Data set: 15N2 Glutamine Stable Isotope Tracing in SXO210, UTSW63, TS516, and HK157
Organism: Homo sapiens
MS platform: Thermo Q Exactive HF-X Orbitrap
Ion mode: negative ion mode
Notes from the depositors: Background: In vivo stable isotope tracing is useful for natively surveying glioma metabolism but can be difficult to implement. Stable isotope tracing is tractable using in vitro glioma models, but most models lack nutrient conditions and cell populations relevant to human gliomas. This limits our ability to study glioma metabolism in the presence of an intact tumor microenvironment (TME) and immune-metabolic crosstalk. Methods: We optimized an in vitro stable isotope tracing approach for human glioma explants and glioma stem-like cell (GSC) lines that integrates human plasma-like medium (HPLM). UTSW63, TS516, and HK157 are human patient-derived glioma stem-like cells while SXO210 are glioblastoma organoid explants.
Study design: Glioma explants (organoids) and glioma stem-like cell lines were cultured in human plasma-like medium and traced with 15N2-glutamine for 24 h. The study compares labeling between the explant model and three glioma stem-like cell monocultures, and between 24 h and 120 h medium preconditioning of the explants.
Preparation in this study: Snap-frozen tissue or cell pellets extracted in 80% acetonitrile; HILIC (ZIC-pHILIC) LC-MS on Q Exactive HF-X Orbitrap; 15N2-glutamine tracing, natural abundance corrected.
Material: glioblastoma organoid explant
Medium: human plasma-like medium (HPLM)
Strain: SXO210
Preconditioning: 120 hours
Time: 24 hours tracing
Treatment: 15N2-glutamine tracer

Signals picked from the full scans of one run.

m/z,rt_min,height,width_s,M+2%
228.931,2.82,1.1e5,14,-
231.087,2.82,9.5e4,15,-
138.987,2.84,3.2e5,85,-
211.134,2.84,1.5e5,23,-
249.579,2.84,1.2e5,24,-
250.142,2.84,1.1e5,23,-
375.042,2.84,9.0e4,9,-
134.925,2.84,7.8e4,17,-
194.988,2.84,7.5e4,13,-
121.005,2.84,6.7e4,18,-
173.045,2.85,2.3e5,111,-
172.929,2.85,1.9e5,48,-
232.979,2.85,1.8e5,74,-
87.020,2.85,1.6e5,29,-
225.113,2.85,9.7e4,21,-
87.047,2.85,9.6e4,11,-
136.991,2.87,3.9e5,133,-
196.025,2.87,1.3e5,19,-
142.996,2.87,1.1e5,56,-
297.101,2.87,8.5e4,13,-
143.035,2.89,4.8e5,103,-
309.170,2.89,4.0e5,83,-
194.940,2.89,2.5e5,71,-
198.965,2.89,1.0e5,49,-
186.113,2.89,9.7e4,25,-
163.003,2.89,8.4e4,15,-
233.924,2.89,6.9e4,8,-
183.066,2.91,3.7e5,21,-
135.916,2.91,2.9e5,41,-
164.980,2.91,2.5e5,40,-
273.065,2.91,1.8e5,40,-
135.942,2.91,1.8e5,5,-
99.045,2.91,1.7e5,27,-
76.958,2.91,1.5e5,34,-
125.061,2.91,1.3e5,18,-
80.917,2.91,9.1e4,9,-
669.459,2.91,8.5e4,7,-
257.924,2.91,7.9e4,7,-
191.108,2.91,7.6e4,22,-
151.040,2.91,7.4e4,16,-
